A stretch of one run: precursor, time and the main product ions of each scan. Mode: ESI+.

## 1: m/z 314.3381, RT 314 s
94.0763 23
137.0589 33
139.0573 20
143.0876 37
156.1748 23
159.1909 22
172.1680 24
174.1161 21
174.1806 34
184.2000 24
186.2220 100
197.0928 25
200.1974 24
248.1254 23
251.0707 21

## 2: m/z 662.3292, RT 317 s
121.0638 71
122.0667 7
135.0792 2
162.0878 3
176.1057 4
201.1001 6
202.1111 6
203.1154 24
204.1245 6
210.1677 2
219.1145 3
220.1227 8
255.1527 2
298.1277 3
317.1627 2
320.1529 2
323.1768 4
324.1793 6
325.1797 4
337.1943 4
339.2124 7
341.1856 100
342.1884 20
343.1918 3
455.2062 2
602.0369 6
622.0260 3
645.3240 2

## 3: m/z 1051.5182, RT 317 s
115.0392 11
127.0383 13
133.0486 7
145.0500 36
146.0527 6
155.0696 7
163.0585 46
164.0650 5
177.0567 5
223.0552 4
241.0697 8
259.0856 16
271.2090 17
289.2172 40
290.2227 8
295.1010 28
325.1157 34
326.1123 4
397.3167 7
415.3194 100
416.3217 24
417.3293 5
433.3339 94
434.3369 41
435.3262 5
451.2713 4
595.3884 12
622.0323 5

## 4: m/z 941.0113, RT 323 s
102.0553 3
129.1009 16
155.1188 3
181.0992 3
187.1076 100
188.1116 13
209.0904 15
210.0920 3
242.1853 5
298.1390 6
299.1513 2
316.1522 3
343.1585 2
410.2472 3
463.2081 2
499.2863 6
646.3541 3
717.3847 3
720.3576 3
849.3992 3

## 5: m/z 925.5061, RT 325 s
102.0539 4
129.1018 15
151.1086 4
157.1317 4
173.0802 6
181.0995 6
187.1075 100
188.1094 12
201.0868 5
209.0868 10
211.1015 3
228.1378 4
242.1861 6
244.1350 5
298.1434 4
330.1390 3
355.0842 3
384.2602 4
428.2426 5
443.2071 4
465.1573 4
499.2903 10
612.3726 7
683.4048 3
706.3695 4
812.4512 4
922.0156 9
923.0059 7

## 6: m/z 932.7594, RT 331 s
86.0951 3
129.1017 14
130.1015 3
136.0743 3
181.0970 4
187.1080 100
188.1101 11
197.1639 3
209.0915 13
215.1373 6
242.1850 7
298.1360 9
300.1538 3
313.2166 3
315.1623 2
316.1521 5
330.1248 3
387.2027 2
393.2131 3
428.2453 3
429.2486 2
481.2840 3
499.2846 9
500.2883 6
612.3737 4
720.3546 3
833.4466 4
849.3979 2

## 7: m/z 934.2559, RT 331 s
84.0825 3
86.0950 5
102.0548 4
129.0995 9
130.1081 3
155.0738 3
171.1098 2
181.0972 5
187.1069 100
188.1093 14
189.1142 3
209.0921 16
242.1858 8
298.1372 6
300.1488 3
316.1483 5
317.1538 3
330.1292 3
428.2551 5
479.1674 3
481.2788 3
499.2831 6
500.2921 3
607.2701 4
612.3754 5
683.4045 3
720.3510 5
850.4156 3

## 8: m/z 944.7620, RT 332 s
115.0367 6
128.0697 5
129.0985 5
141.0526 6
155.0688 14
165.1010 5
201.1236 100
202.1231 11
214.1598 5
240.1332 9
242.1840 10
311.1704 5
312.1700 11
330.1647 6
331.0767 5
365.0869 5
404.1207 5
410.2446 6
415.2138 5
471.3010 6
491.2874 5
499.2899 9
511.2393 6
555.2323 6
624.3257 5
643.2432 5
713.4001 6

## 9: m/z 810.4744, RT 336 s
137.1300 4
149.1314 11
178.0874 17
179.0930 6
180.8894 4
191.1719 4
196.0948 43
201.1622 4
205.2000 8
217.1944 5
235.1714 6
247.1446 4
269.1278 5
280.2599 7
301.2196 4
336.2855 4
354.1184 100
355.1287 13
372.1274 38
373.1264 7
393.3477 6
440.3700 5
584.1591 4
604.1538 4
622.0431 7
652.4099 4
756.1240 4
810.4811 53

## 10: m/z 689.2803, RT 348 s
147.1151 2
179.0669 2
187.1470 2
195.0986 2
298.1953 2
497.1750 2
540.0020 2
556.1919 4
557.1984 3
558.2040 2
573.2058 2
600.2559 2
602.0029 3
629.2227 2
630.2415 3
631.2383 2
632.2358 2
643.2407 3
657.2598 9
658.2625 18
659.2641 12
660.2667 7
671.2789 9
672.1972 2
672.2755 4
673.2697 3
674.2656 3
689.2839 100

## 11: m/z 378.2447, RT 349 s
105.0685 31
115.9638 89
119.0845 100
123.0433 55
131.0831 45
136.0763 51
144.0938 30
145.0986 34
167.0943 98
171.1161 54
173.1005 38
175.1113 39
180.1035 32
194.1129 52
199.1470 34
318.2795 73
319.1981 41
339.2271 42
349.2932 34

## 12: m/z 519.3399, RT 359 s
89.9410 3
103.0391 4
107.0897 3
114.0894 2
137.0987 3
141.0658 100
142.0713 6
163.0849 3
165.0823 2
184.0740 8
187.1472 3
191.1434 4
233.1192 3
321.2579 3
413.2362 10
414.2371 4
417.3113 18
418.3129 6
419.3101 3
422.3181 2
431.2513 14
432.2439 3
449.2626 7
460.2994 2
504.4178 5
516.3641 2
517.3467 12
519.3416 56

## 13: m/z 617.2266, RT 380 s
98.9776 5
182.9950 11
201.0056 12
210.9564 5
228.9498 5
240.9709 5
246.9609 7
264.9687 23
282.9818 34
283.0160 11
300.9925 31
317.1767 32
318.1815 6
335.1875 16
337.2780 8
351.9551 4
357.0191 9
375.0257 11
391.2007 5
455.9945 7
477.9884 10
540.0071 17
546.3304 6
557.2084 7
558.0267 7
591.3157 7
592.3290 5
617.2300 100

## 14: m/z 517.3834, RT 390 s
121.0657 6
132.9580 4
144.0786 6
163.1450 4
178.0583 4
184.0768 8
280.1112 4
350.2359 4
356.3004 3
357.3009 4
458.2378 4
487.3753 29
488.2731 3
488.3766 6
497.3405 5
499.3357 4
514.3627 4
515.2797 4
515.3698 22
517.3829 100

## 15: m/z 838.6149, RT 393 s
95.0872 5
107.0869 12
145.1008 5
147.1164 6
161.1296 15
255.2113 19
256.2177 9
261.2256 8
267.2478 5
333.1724 7
337.2320 6
337.2680 6
435.2673 7
471.3164 5
486.7359 7
513.3444 6
778.1872 6
820.6149 6
838.6151 100

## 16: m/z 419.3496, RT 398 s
109.1004 4
121.1019 2
133.1019 2
187.1480 2
201.0813 7
215.0951 2
241.0982 2
242.1071 8
256.1242 8
257.1324 3
270.1406 100
271.1428 5
282.1007 2
282.1375 3
284.1549 23
298.1717 2
300.1176 4
315.1425 3
328.1436 3
342.1603 11
344.1748 14
383.3298 2

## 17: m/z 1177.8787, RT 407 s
339.2673 6
357.2780 100
358.2814 25
359.2846 3
375.2892 16
376.2920 4
785.5920 8
786.5943 4

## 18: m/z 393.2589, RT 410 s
96.0524 6
105.0711 9
109.1055 6
118.9798 9
119.0878 6
121.0631 10
123.0802 6
131.0841 7
133.1105 5
165.0914 5
188.1389 5
195.1379 10
243.9352 6
253.1050 6
307.1676 12
353.1760 16
354.1710 7
355.4051 5
393.2609 100

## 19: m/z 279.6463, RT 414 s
86.0963 17
98.9831 4
104.1059 42
110.9798 5
112.9909 19
118.9198 8
124.9998 23
131.0026 7
136.9302 22
149.0148 5
154.9399 9
162.9467 17
166.0564 5
172.9527 21
180.9565 17
184.0410 5
184.0730 100
185.0736 7
190.9628 9
192.9583 5
198.9646 27
201.9219 4
210.9690 5
216.9772 38
228.9812 12
236.9801 5
240.0350 8
258.0428 8

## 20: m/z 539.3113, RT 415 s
86.0954 3
95.0838 2
104.1067 53
105.1143 3
125.0025 2
144.0791 3
146.9822 22
163.0181 3
184.0737 13
185.0742 3
198.9669 3
210.9703 3
228.9783 2
240.0990 5
319.2035 5
337.2048 9
337.2737 21
338.2712 3
439.2210 4
455.1859 3
473.1963 12
474.2091 3
483.2470 100
484.2498 9
502.3290 11
503.3296 4
520.3332 3
537.2950 7

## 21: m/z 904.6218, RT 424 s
216.0644 8
239.2397 2
282.2769 2
313.2738 100
314.2745 11
393.2383 10
397.3166 5
398.3147 3
415.3199 3
436.2809 22
437.2878 5
454.2923 74
455.2969 17
456.2947 4

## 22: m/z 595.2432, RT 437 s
124.9893 5
144.9768 4
182.9957 5
201.0065 12
219.0205 5
222.9572 4
246.9587 7
264.9678 16
282.9784 36
283.9857 6
284.9773 6
300.9908 37
301.9947 4
302.9855 6
313.2061 14
314.2089 6
331.2161 13
332.2245 5
339.2893 27
357.0172 6
369.2285 4
375.0313 11
387.2438 7
535.2162 4
553.2865 5
559.2389 4
577.2299 5
595.2458 100

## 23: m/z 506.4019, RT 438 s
86.0963 3
104.1066 74
105.1082 4
132.1004 23
135.1134 2
147.1147 2
165.0899 10
184.0762 3
337.2737 2
506.4043 100

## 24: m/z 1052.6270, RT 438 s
104.1070 10
184.0726 28
353.2660 2
478.3280 7
496.3391 100
497.3431 24
498.3440 3
579.2784 4

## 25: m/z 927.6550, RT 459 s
317.1783 23
318.1808 5
332.1408 2
335.1891 100
336.1914 17
337.1925 3
353.2002 56
354.2023 9
358.2047 3
371.2121 7
595.4030 28
596.4078 9
597.4101 2
613.4122 11
614.4171 5
631.4253 8
632.4281 3

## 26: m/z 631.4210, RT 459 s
317.1791 26
318.1807 5
319.2240 2
335.1885 100
336.1917 16
349.1443 3
353.1995 32
354.2013 4

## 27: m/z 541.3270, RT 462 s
86.0959 2
104.1067 39
146.9817 20
184.0735 5
198.9685 2
240.0974 2
339.2219 4
339.2895 19
441.2399 2
475.2137 6
485.2629 100
486.2686 7
504.3454 7
505.3533 3

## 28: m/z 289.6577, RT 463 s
86.0940 11
102.0931 11
104.1080 13
124.9999 43
135.1188 14
146.9768 9
170.9160 10
178.9167 10
180.9050 13
181.0261 17
184.0725 63
188.9221 30
196.9323 26
206.9316 14
214.9417 100
222.9424 12
223.9935 13
226.9351 14
231.9312 15
237.9914 36
240.0997 30
244.9549 11
252.9635 18
256.0059 62
258.0112 17
272.9902 28
274.0103 21
274.9821 10

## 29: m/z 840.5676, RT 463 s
104.1066 31
105.1113 2
146.9819 3
339.2863 4
485.2632 88
486.2671 20
487.2705 4
544.3369 100
545.3422 27
546.3431 5

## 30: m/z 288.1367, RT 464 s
95.0892 8
125.0013 36
139.0110 8
172.9374 6
180.9315 6
181.0257 7
184.0738 56
188.9240 17
190.9235 6
196.9318 19
206.9287 11
209.0224 8
212.9405 6
213.9397 7
214.9380 35
216.9768 8
226.9432 6
231.9265 17
233.9225 10
237.9922 29
240.1021 12
251.9529 6
252.9582 16
256.0025 100
257.0008 12
270.9659 12
272.9898 21
274.0157 8

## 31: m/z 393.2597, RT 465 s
81.0554 4
152.9895 5
155.0730 5
177.1251 7
212.9938 4
215.0227 4
225.1598 4
393.2630 100

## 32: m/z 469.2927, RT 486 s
97.0636 3
98.9846 60
133.0968 2
134.9808 3
147.1133 3
155.0107 100
173.0207 11
175.1460 3
181.0805 2
183.1369 3
189.1642 2
192.0778 3
193.1614 3
209.0695 2
213.1680 2
215.1819 2
229.0466 5
337.2013 5
337.2755 8
466.2815 2

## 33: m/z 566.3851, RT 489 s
165.0905 100
166.0948 11
177.0894 3
179.1067 2
191.1071 4
205.1206 7
219.1376 2
426.3530 6
427.3564 14
428.3615 4

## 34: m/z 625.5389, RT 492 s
259.2405 3
295.2609 5
317.2085 6
331.9533 3
393.9699 5
413.9783 2
415.9712 3
455.9848 4
475.9935 4
477.9902 6
478.9961 3
540.0056 17
541.0108 7
558.0166 7
559.0156 3
622.0296 100
623.0326 65
624.0334 15

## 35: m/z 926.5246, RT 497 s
143.1200 22
171.1115 17
203.1397 20
211.1446 19
242.1568 13
260.1603 21
274.0868 28
337.2092 12
341.3027 12
343.1439 19
371.1383 87
372.1440 13
439.2020 12
456.2267 38
457.2338 14
484.2213 100
485.2263 36
597.3074 81
598.3057 30
624.3200 12
655.3771 13
668.3383 47
669.3475 16
683.3994 13
739.3828 33
740.3763 12
810.4189 14
825.4916 16

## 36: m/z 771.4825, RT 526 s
86.0972 1
104.0904 1
135.1203 1
175.1126 1
183.0424 2
184.0720 1
191.1048 1
209.0801 1
223.0578 1
283.1132 1
311.2560 1
337.2710 1
341.2116 1
351.2503 4
352.2516 1
353.1189 1
353.1973 1
394.0467 1
395.2046 1
430.1835 1
433.2560 1
437.1841 1
440.3053 1
441.2962 1
443.2336 1
468.2569 1
477.2636 1
771.4875 100

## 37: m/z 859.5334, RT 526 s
104.1064 1
105.1091 2
121.1023 1
125.0984 1
129.0571 1
159.1001 1
177.0051 1
184.0737 3
219.0137 1
336.1850 2
353.2029 2
360.0043 1
361.2716 3
431.3123 1
469.2766 1
487.2744 1
490.3317 2
501.2239 1
518.2552 1
523.3354 3
524.3485 2
533.2850 1
546.3514 1
547.3493 1
857.4408 1
859.5377 100

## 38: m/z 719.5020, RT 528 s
331.2250 4
351.2505 30
352.2527 7
353.2639 4
391.2445 100
392.2488 24
393.2524 4

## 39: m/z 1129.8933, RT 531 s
149.1322 3
163.1479 3
169.1223 2
177.1629 2
191.1795 2
195.1381 4
209.1536 3
223.1686 3
245.2259 2
249.1850 3
263.2002 3
323.2731 5
341.2832 15
342.2869 4
359.2936 100
360.2973 25
361.3007 3

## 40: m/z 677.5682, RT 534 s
135.1164 3
139.1107 2
149.1321 3
153.1267 3
163.1482 3
167.1428 3
177.1634 2
181.1592 3
185.1532 2
191.1789 2
195.1744 3
213.1847 2
247.2414 13
248.2448 3
265.2521 19
266.2557 4
283.2626 15
284.2671 3
351.2497 100
352.2540 13

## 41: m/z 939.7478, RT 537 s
339.2208 20
340.2236 3
357.2310 47
358.2346 9
375.2407 7
639.4862 100
640.4897 37
641.4907 8

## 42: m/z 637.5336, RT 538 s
321.2083 3
323.2554 45
324.2582 10
337.2709 100
338.2734 22
339.2201 16
339.2777 3
340.2234 2
357.2310 18
358.2332 2
375.2413 3

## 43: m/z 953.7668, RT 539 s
336.1734 13
337.1873 2
339.2201 36
340.2256 6
354.1874 3
357.2297 100
358.2334 17
359.2402 2
375.2408 12
376.2415 2
380.2438 3
618.4321 6
637.5284 2
639.4880 95
640.4918 40
641.4903 8
653.5021 87
654.5054 34
655.5092 8

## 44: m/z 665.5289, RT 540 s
109.1010 2
135.1170 3
184.0693 2
336.1716 3
337.1855 3
337.2706 28
338.2721 6
339.2162 4
345.1761 6
347.1808 2
351.2494 100
352.2544 18
355.1928 7
357.2307 5
367.2233 2
369.2115 3
370.1801 3
622.0281 2

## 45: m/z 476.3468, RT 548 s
137.0953 5
164.0821 14
165.0907 100
166.0937 9
177.0929 2
191.1059 2
203.1043 3
205.1214 10
440.3273 11
441.3313 4
458.3413 12
459.3415 5

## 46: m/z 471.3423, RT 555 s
123.0809 3
134.0624 13
136.1229 3
153.0397 5
157.0155 3
160.0366 15
160.0612 3
165.0858 3
173.0599 4
177.0577 5
178.0500 55
188.0694 5
191.1802 5
196.0620 100
197.0678 11
209.0830 4
216.0584 4
220.0639 7
237.1134 4
238.0768 4
245.1839 3
307.1535 3
321.2749 12
322.2784 7
354.2385 5
372.2545 14
373.2507 5
471.3480 73

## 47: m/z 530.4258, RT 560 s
98.9751 9
109.1017 3
151.1131 2
160.1200 6
169.1249 7
172.1194 4
181.1244 27
190.1296 100
191.1304 5
192.1283 3
199.1351 36
200.1380 3
290.1405 2
303.1999 6
321.2102 29
322.2122 5
323.2219 3
339.2216 3
343.2325 2
351.2747 4
360.2795 43
360.7809 19
361.2458 2
361.2836 6
362.2756 2
379.2500 6
380.2551 2

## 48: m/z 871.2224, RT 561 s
190.1294 8
199.1357 3
358.2631 3
360.2788 100
360.7802 48
361.2808 11
361.7813 2
362.2752 3
379.2521 2
530.4301 7
530.9300 5
532.3029 3

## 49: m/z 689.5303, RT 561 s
125.0233 3
190.1313 8
199.1369 3
267.2325 2
347.2644 3
347.3176 3
349.2348 100
350.2386 17
351.2539 5
352.1866 2
360.2725 5
360.7829 3
363.2875 22
364.2886 7
369.1949 2
371.1843 4
371.2585 2
372.1902 3
397.2301 2

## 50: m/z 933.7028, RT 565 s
337.2052 10
355.2152 32
356.2193 6
373.2259 7
635.4554 100
636.4590 37
637.4624 8

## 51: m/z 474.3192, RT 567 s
132.0437 4
134.0593 6
153.0415 6
160.0392 24
161.0427 2
178.0498 67
179.0531 8
196.0602 100
197.0632 11
355.2151 2

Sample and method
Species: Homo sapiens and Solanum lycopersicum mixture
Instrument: maXis
Preparation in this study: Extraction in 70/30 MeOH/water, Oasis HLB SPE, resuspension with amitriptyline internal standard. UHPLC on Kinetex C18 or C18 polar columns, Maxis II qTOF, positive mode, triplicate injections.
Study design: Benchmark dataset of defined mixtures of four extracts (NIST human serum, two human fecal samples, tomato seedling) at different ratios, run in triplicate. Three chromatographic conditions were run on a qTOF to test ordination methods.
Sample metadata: extract: 70/30 methanol/water, SPE Oasis HLB; serum percent: 0; material: mixture of human serum (NIST SRM 1950), human fecal extracts and tomato seedling extract
Dataset: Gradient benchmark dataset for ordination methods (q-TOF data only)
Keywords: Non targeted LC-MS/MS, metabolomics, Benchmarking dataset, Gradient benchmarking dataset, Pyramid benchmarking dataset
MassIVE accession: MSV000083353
